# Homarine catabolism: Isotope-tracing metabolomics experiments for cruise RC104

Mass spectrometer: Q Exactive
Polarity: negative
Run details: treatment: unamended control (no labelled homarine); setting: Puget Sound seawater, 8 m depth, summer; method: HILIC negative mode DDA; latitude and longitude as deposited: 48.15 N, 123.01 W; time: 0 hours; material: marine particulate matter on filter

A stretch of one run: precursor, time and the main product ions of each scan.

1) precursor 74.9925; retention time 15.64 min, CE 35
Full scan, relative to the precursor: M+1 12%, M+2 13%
* 59.9660 = 1
* 74.9925 = 100

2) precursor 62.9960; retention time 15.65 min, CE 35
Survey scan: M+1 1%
* 60.9918 = 1
* 62.9961 = 100

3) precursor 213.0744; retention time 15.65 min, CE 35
* 63.9612 = 10
* 64.9690 = 20
* 92.0493 = 3
* 93.0527 = 3
* 136.0428 = 3
* 137.0463 = 2
* 141.0005 = 4
* 142.0042 = 5
* 147.0998 = 8
* 148.1122 = 1
* 149.1155 = 12
* 156.0115 = 2
* 157.0153 = 2
* 213.0780 = 100

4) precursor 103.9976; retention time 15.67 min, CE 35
* 60.0079 = 100
* 68.0769 = 12
* 68.0790 = 11
* 69.9045 = 13

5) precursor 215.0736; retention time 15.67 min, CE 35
* 65.9570 = 10
* 66.9649 = 21
* 132.9834 = 3
* 138.0385 = 3
* 142.9964 = 4
* 143.9998 = 5
* 144.0081 = 5
* 147.0999 = 8
* 148.9610 = 21
* 149.1156 = 13
* 159.0107 = 3
* 174.9405 = 5
* 192.9513 = 4
* 215.0736 = 100

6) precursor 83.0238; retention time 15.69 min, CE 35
* 65.0133 = 2
* 83.0238 = 100

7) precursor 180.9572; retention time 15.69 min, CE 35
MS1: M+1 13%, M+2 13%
* 74.9926 = 100
* 140.9646 = 46
* 158.9754 = 15
* 180.9577 = 4

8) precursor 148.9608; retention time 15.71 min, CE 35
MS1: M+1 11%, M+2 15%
* 74.9925 = 56
* 106.0397 = 3
* 148.9608 = 100

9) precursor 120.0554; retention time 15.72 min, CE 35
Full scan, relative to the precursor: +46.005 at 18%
* 57.9056 = 1
* 61.9871 = 3
* 64.0035 = 1
* 65.0132 = 3
* 65.9973 = 2
* 79.0290 = 4
* 87.1198 = 1
* 93.0081 = 3
* 94.9917 = 3
* 105.0322 = 1
* 120.0556 = 100

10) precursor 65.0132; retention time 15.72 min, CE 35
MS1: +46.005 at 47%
* 64.0054 = 2
* 64.9691 = 1
* 65.0133 = 100

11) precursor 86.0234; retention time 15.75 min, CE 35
* 51.5493 = 8
* 52.5211 = 7
* 55.6139 = 7
* 63.9436 = 7
* 65.2288 = 7
* 72.7994 = 8
* 83.5186 = 8
* 86.0235 = 100

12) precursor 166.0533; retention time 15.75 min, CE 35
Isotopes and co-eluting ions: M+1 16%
* 74.9925 = 2
* 79.9561 = 47
* 80.9639 = 4
* 81.0445 = 4
* 82.0397 = 3
* 97.0394 = 3
* 124.0506 = 5
* 166.0535 = 100

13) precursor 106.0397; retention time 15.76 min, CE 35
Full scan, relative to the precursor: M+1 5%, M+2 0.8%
* 64.0181 = 10
* 65.0133 = 16
* 79.0288 = 1
* 102.9224 = 1
* 106.0399 = 100

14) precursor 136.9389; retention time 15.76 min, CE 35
* 67.0289 = 1
* 78.9578 = 2
* 93.0334 = 1
* 109.0397 = 1
* 134.9808 = 1
* 136.9391 = 100

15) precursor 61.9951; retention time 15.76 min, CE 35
* 60.9919 = 1
* 61.9871 = 100
* 61.9952 = 30

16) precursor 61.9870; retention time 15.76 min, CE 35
* 60.9919 = 1
* 61.9871 = 100
* 61.9951 = 30

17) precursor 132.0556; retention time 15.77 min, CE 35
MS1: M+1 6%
* 50.0025 = 3
* 64.0180 = 7
* 65.0133 = 15
* 67.0289 = 65
* 74.9924 = 15
* 81.0446 = 20
* 90.0165 = 3
* 91.0289 = 100
* 93.0001 = 5
* 105.0446 = 29
* 132.0557 = 89

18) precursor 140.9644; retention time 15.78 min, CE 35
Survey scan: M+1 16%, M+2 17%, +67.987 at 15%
* 63.9612 = 5
* 74.9925 = 100

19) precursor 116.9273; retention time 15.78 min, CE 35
* 59.0126 = 1
* 73.0283 = 4
* 90.0087 = 6
* 99.9246 = 21
* 116.9274 = 100

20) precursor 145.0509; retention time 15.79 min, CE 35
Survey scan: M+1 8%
* 64.0180 = 8
* 65.0132 = 6
* 70.0812 = 5
* 75.9577 = 7
* 77.0133 = 10
* 92.9798 = 5
* 100.9246 = 20
* 104.0240 = 5
* 118.0399 = 100
* 145.0509 = 49

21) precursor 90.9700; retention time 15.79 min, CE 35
* 50.0024 = 5
* 59.9660 = 1
* 64.0056 = 1
* 64.0181 = 1
* 69.9239 = 1
* 73.0406 = 1
* 74.9895 = 14
* 90.9701 = 100

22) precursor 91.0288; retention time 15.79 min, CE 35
* 50.0024 = 18
* 59.9661 = 3
* 64.0180 = 4
* 65.0133 = 3
* 74.9895 = 26
* 75.9610 = 2
* 91.0289 = 100

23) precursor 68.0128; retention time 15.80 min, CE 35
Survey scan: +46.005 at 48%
* 50.0024 = 34
* 65.9972 = 3
* 68.0129 = 100

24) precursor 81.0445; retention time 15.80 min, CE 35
* 64.0181 = 5
* 65.0133 = 17
* 75.8886 = 1
* 81.0446 = 100

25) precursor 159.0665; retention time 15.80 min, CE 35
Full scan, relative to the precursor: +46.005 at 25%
* 65.0133 = 43
* 74.9926 = 74
* 76.9902 = 19
* 78.9176 = 100
* 91.0289 = 13
* 93.0527 = 16
* 106.0399 = 88
* 118.0400 = 23
* 118.9410 = 38
* 119.0478 = 17
* 132.0557 = 50
* 132.9832 = 10
* 144.0433 = 9
* 159.0667 = 85

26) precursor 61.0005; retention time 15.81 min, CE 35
* 60.9919 = 100

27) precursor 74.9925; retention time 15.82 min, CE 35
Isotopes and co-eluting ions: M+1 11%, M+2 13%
* 59.9661 = 1
* 74.9925 = 100

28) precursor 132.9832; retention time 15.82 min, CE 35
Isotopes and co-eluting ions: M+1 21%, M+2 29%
* 64.0180 = 1
* 65.0133 = 2
* 67.0290 = 1
* 68.0242 = 1
* 74.9925 = 8
* 82.0397 = 1
* 91.0289 = 3
* 92.0241 = 1
* 92.0322 = 1
* 93.0000 = 5
* 106.0398 = 2
* 132.9832 = 100

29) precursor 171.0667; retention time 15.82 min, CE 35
* 65.0132 = 4
* 74.9926 = 50
* 90.9701 = 14
* 91.0289 = 4
* 132.0557 = 9
* 132.9833 = 100
* 133.9839 = 4
* 146.0350 = 5
* 154.9465 = 10
* 154.9588 = 9

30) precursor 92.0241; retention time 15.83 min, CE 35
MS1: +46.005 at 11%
* 50.0024 = 7
* 64.0180 = 3
* 65.0133 = 100
* 92.0242 = 72

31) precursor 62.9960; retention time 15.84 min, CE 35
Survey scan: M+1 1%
* 60.9918 = 1
* 62.9961 = 100

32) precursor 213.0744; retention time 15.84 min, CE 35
* 63.9612 = 10
* 64.9690 = 20
* 65.9684 = 1
* 92.0493 = 3
* 93.0527 = 3
* 136.0427 = 3
* 137.0464 = 2
* 141.0005 = 3
* 142.0042 = 4
* 147.0998 = 7
* 149.1155 = 11
* 156.0116 = 2
* 157.0152 = 2
* 213.0779 = 100

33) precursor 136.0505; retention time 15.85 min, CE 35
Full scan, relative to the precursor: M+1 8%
* 63.9613 = 16
* 65.0134 = 15
* 67.0289 = 31
* 69.9304 = 13
* 73.0036 = 14
* 73.0259 = 14
* 81.0448 = 18
* 95.0239 = 28
* 96.0317 = 42
* 104.1151 = 14
* 106.0399 = 38
* 109.0395 = 26
* 118.0400 = 35
* 136.0510 = 100

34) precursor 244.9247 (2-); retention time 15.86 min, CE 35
* 74.9926 = 100
* 128.9672 = 22
* 178.9286 = 30
* 190.9743 = 94
* 209.4472 = 17
* 218.9460 = 36
* 220.4415 = 44
* 227.9505 = 29
* 240.9403 = 38
* 241.4412 = 20
* 244.9254 = 23
* 253.9301 = 70
* 254.4309 = 26
* 275.9252 = 27

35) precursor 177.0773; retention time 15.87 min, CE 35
* 82.0398 = 6
* 106.0397 = 3
* 136.9390 = 100
* 136.9782 = 4
* 137.9398 = 4
* 150.0663 = 5
* 150.9583 = 8
* 154.9498 = 3
* 177.0775 = 7

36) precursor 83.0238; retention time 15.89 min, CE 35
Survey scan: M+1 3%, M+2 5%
* 56.0003 = 1
* 65.0134 = 1
* 68.0005 = 1
* 83.0239 = 100

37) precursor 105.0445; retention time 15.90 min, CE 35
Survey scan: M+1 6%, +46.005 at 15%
* 64.0180 = 29
* 65.0133 = 6
* 72.9617 = 1
* 78.0337 = 2
* 105.0446 = 100

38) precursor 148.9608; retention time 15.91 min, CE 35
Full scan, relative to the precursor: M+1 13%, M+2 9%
* 74.9926 = 61
* 106.0399 = 3
* 148.9609 = 100

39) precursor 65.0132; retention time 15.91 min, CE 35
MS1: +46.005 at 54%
* 64.0054 = 3
* 64.9690 = 1
* 65.0133 = 100

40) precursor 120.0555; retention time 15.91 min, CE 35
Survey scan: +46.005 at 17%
* 61.9872 = 3
* 65.0133 = 3
* 76.0186 = 1
* 79.0289 = 4
* 93.0081 = 2
* 93.0445 = 1
* 94.9917 = 2
* 120.0556 = 100

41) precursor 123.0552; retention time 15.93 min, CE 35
* 58.0287 = 10
* 64.0180 = 12
* 81.0446 = 88
* 82.0285 = 30
* 95.0602 = 6
* 96.0442 = 8
* 96.1301 = 5
* 123.0552 = 100

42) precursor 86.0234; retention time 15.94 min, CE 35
* 56.9398 = 8
* 72.7320 = 6
* 72.7365 = 8
* 73.0877 = 6
* 79.1741 = 7
* 86.0235 = 100

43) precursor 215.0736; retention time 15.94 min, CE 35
* 65.9571 = 9
* 66.9649 = 20
* 74.9926 = 3
* 93.0528 = 4
* 132.9834 = 4
* 142.9964 = 3
* 143.9998 = 5
* 144.0081 = 4
* 147.0999 = 6
* 148.9610 = 22
* 149.1156 = 13
* 174.9405 = 5
* 192.9512 = 4
* 215.0738 = 100

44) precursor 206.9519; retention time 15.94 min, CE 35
* 74.9925 = 2
* 132.9832 = 7
* 206.9518 = 100

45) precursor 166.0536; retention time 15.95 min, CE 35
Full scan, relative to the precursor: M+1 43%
* 79.9561 = 44
* 80.9639 = 4
* 81.0446 = 2
* 82.0398 = 2
* 90.0086 = 2
* 97.0395 = 2
* 124.0505 = 5
* 136.0515 = 2
* 166.0535 = 100

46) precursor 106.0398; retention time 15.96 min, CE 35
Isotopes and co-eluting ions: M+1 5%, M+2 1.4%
* 64.0180 = 10
* 65.0133 = 14
* 79.0289 = 1
* 106.0399 = 100

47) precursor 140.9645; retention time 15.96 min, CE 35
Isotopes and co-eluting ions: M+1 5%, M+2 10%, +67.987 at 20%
* 63.9612 = 5
* 74.9926 = 100

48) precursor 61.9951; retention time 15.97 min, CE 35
* 60.9919 = 1
* 61.9872 = 100
* 61.9952 = 30

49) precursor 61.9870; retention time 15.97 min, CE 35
* 60.9920 = 1
* 61.9872 = 100
* 61.9952 = 30

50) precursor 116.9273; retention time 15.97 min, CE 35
* 73.0282 = 4
* 90.0085 = 6
* 99.9246 = 22
* 116.9274 = 100

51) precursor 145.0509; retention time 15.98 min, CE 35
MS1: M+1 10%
* 59.0321 = 4
* 64.0181 = 3
* 65.0133 = 7
* 77.0133 = 10
* 100.9250 = 15
* 105.0322 = 3
* 118.0399 = 100
* 145.0511 = 39

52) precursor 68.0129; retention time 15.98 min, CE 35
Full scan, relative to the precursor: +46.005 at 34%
* 50.0024 = 35
* 65.9973 = 4
* 68.0129 = 100

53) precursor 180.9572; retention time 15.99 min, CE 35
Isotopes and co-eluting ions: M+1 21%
* 74.9926 = 100
* 140.9646 = 47
* 158.9753 = 15
* 180.9574 = 4

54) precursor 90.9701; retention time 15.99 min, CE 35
* 50.0024 = 11
* 59.9661 = 1
* 64.0055 = 1
* 64.0180 = 2
* 67.9760 = 1
* 72.9423 = 1
* 74.9896 = 10
* 90.9701 = 100

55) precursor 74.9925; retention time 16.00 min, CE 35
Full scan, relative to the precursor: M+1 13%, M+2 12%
* 59.9660 = 1
* 74.9926 = 100

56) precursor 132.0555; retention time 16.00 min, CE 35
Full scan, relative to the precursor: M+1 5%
* 64.0180 = 8
* 65.0132 = 13
* 67.0289 = 64
* 74.9925 = 17
* 81.0446 = 21
* 91.0289 = 100
* 105.0446 = 28
* 132.0556 = 79

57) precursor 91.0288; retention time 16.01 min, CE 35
* 50.0024 = 23
* 59.9661 = 4
* 64.0180 = 3
* 65.0133 = 2
* 71.0265 = 2
* 74.9895 = 35
* 75.9609 = 4
* 91.0289 = 100

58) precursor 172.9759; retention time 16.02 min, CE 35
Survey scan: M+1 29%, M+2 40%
* 65.0133 = 3
* 74.9926 = 52
* 90.9701 = 14
* 119.0240 = 4
* 132.0556 = 6
* 132.9832 = 100
* 133.9840 = 3
* 146.0352 = 5
* 146.0714 = 3
* 154.9465 = 8
* 154.9587 = 10
* 172.9760 = 92

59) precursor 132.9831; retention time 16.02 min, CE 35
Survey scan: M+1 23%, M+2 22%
* 65.0133 = 2
* 67.0290 = 1
* 74.9926 = 8
* 82.0399 = 1
* 91.0289 = 2
* 92.0241 = 1
* 92.0321 = 1
* 93.0001 = 4
* 106.0399 = 1
* 132.9833 = 100

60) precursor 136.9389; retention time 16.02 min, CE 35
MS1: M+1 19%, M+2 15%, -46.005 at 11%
* 67.0290 = 1
* 68.0537 = 1
* 78.9577 = 2
* 79.9561 = 1
* 93.0332 = 1
* 109.0393 = 1
* 136.9390 = 100

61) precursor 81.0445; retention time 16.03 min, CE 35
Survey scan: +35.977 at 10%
* 60.0631 = 1
* 60.9094 = 1
* 64.0181 = 4
* 65.0133 = 19
* 78.9578 = 1
* 81.0446 = 100

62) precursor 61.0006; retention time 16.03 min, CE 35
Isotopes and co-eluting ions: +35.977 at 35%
* 60.9918 = 100

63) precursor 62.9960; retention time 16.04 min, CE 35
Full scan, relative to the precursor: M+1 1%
* 60.9919 = 1
* 62.9961 = 100

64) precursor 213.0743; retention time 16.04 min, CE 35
* 63.9612 = 9
* 64.9690 = 20
* 65.9684 = 2
* 92.0493 = 3
* 93.0527 = 3
* 136.0428 = 3
* 137.0462 = 2
* 141.0005 = 3
* 142.0041 = 5
* 147.0999 = 7
* 149.1155 = 12
* 156.0116 = 2
* 157.0154 = 2
* 213.0780 = 100

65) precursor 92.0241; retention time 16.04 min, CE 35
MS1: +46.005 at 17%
* 50.0024 = 4
* 65.0133 = 100
* 92.0241 = 73

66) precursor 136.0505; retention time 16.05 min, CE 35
* 58.0601 = 13
* 63.9612 = 14
* 65.0134 = 17
* 67.0289 = 23
* 78.9577 = 29
* 81.0445 = 22
* 95.0238 = 20
* 96.0317 = 39
* 106.0400 = 28
* 109.0396 = 45
* 118.0399 = 35
* 127.1371 = 14
* 136.0505 = 100

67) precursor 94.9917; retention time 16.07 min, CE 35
* 76.9688 = 100
* 94.9917 = 20

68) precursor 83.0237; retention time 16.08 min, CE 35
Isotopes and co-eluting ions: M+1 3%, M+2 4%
* 65.0133 = 1
* 68.0005 = 1
* 83.0239 = 100

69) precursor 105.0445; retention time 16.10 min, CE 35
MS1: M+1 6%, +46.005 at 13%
* 64.0181 = 27
* 65.0133 = 5
* 78.0336 = 2
* 96.0830 = 2
* 105.0446 = 100

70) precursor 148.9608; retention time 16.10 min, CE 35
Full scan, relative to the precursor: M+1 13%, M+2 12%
* 74.9925 = 58
* 106.0397 = 5
* 148.9609 = 100

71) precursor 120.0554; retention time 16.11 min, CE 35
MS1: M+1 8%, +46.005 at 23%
* 53.9836 = 1
* 56.9256 = 1
* 58.9338 = 1
* 61.9870 = 2
* 63.9079 = 1
* 63.9294 = 1
* 65.0132 = 4
* 65.0151 = 1
* 79.0289 = 4
* 93.0080 = 1
* 94.9917 = 3
* 105.0320 = 2
* 114.9841 = 1
* 120.0555 = 100

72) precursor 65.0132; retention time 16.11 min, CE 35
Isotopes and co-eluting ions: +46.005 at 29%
* 64.0055 = 3
* 64.9690 = 1
* 65.0133 = 100

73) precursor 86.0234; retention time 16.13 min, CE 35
* 53.4032 = 7
* 62.2375 = 7
* 65.6034 = 7
* 67.2872 = 7
* 67.4620 = 7
* 67.4711 = 7
* 69.1460 = 7
* 73.3531 = 9
* 79.2952 = 7
* 80.1565 = 9
* 83.9306 = 8
* 86.0235 = 100

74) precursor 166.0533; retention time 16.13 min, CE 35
* 65.0133 = 2
* 79.9561 = 52
* 80.9640 = 3
* 81.0446 = 3
* 82.0398 = 4
* 97.0395 = 5
* 123.0555 = 2
* 124.0506 = 6
* 136.0508 = 2
* 139.0501 = 2
* 166.0535 = 100

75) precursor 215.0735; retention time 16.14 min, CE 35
* 65.9570 = 11
* 66.9649 = 22
* 74.9926 = 4
* 93.0527 = 4
* 132.9833 = 3
* 142.9964 = 4
* 143.9998 = 6
* 144.0082 = 5
* 147.0998 = 8
* 148.9609 = 25
* 149.1156 = 13
* 174.9404 = 6
* 192.9510 = 4
* 215.0737 = 100

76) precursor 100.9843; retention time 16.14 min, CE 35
* 56.9945 = 27
* 57.0541 = 10
* 58.0286 = 44
* 60.9919 = 19
* 74.9926 = 100

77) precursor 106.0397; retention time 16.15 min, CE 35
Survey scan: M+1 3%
* 59.9952 = 1
* 64.0180 = 12
* 65.0133 = 15
* 77.0070 = 1
* 78.0830 = 1
* 79.0289 = 1
* 106.0398 = 100

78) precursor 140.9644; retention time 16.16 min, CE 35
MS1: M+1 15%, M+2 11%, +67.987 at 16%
* 63.9612 = 5
* 74.9926 = 100

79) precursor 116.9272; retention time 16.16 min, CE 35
* 73.0284 = 3
* 90.0085 = 5
* 99.9246 = 19
* 116.9274 = 100

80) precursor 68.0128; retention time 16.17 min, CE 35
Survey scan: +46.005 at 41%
* 50.0024 = 41
* 65.9973 = 4
* 68.0129 = 100

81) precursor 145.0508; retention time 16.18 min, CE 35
* 51.0030 = 4
* 56.9742 = 5
* 57.0370 = 4
* 63.9807 = 4
* 65.0134 = 6
* 72.9386 = 4
* 77.0133 = 13
* 80.9891 = 5
* 89.0895 = 5
* 100.9248 = 21
* 101.0596 = 6
* 104.0241 = 5
* 118.0399 = 100
* 145.0510 = 48

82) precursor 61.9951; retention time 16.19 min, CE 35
* 60.9919 = 1
* 61.9871 = 100
* 61.9952 = 30

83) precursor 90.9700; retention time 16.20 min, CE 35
* 50.0024 = 7
* 59.9661 = 1
* 64.0180 = 2
* 65.0034 = 1
* 65.0136 = 1
* 74.9895 = 12
* 76.9859 = 1
* 77.0284 = 1
* 90.9701 = 100

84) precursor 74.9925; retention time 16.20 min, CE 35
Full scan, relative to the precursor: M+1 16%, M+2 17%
* 74.9926 = 100

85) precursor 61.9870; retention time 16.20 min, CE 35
* 60.9919 = 1
* 61.9871 = 100
* 61.9952 = 29

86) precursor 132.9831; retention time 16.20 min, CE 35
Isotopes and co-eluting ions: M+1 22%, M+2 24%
* 65.0133 = 2
* 67.0289 = 1
* 74.9925 = 9
* 82.0398 = 1
* 91.0289 = 3
* 92.0321 = 1
* 93.0001 = 4
* 106.0399 = 2
* 132.9832 = 100

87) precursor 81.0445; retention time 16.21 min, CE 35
* 64.0180 = 5
* 65.0133 = 14
* 70.0972 = 1
* 70.0994 = 1
* 78.1004 = 1
* 78.9578 = 1
* 81.0446 = 100

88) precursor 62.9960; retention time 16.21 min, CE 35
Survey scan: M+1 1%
* 60.9919 = 1
* 62.9961 = 100

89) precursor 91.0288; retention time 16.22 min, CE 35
* 50.0024 = 25
* 59.9661 = 4
* 64.0180 = 4
* 65.0134 = 2
* 74.9896 = 25
* 83.8664 = 2
* 88.9759 = 2
* 91.0289 = 100

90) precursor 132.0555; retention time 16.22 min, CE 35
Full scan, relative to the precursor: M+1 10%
* 50.0024 = 3
* 64.0180 = 7
* 65.0133 = 13
* 67.0289 = 60
* 74.9926 = 14
* 77.0131 = 3
* 81.0446 = 15
* 91.0289 = 100
* 105.0446 = 31
* 132.0556 = 91

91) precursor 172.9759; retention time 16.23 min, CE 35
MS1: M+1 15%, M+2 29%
* 65.0134 = 4
* 74.9926 = 49
* 90.9701 = 13
* 91.0289 = 3
* 132.0557 = 7
* 132.9832 = 100
* 146.0350 = 6
* 154.9466 = 8
* 154.9587 = 9
* 172.9760 = 90
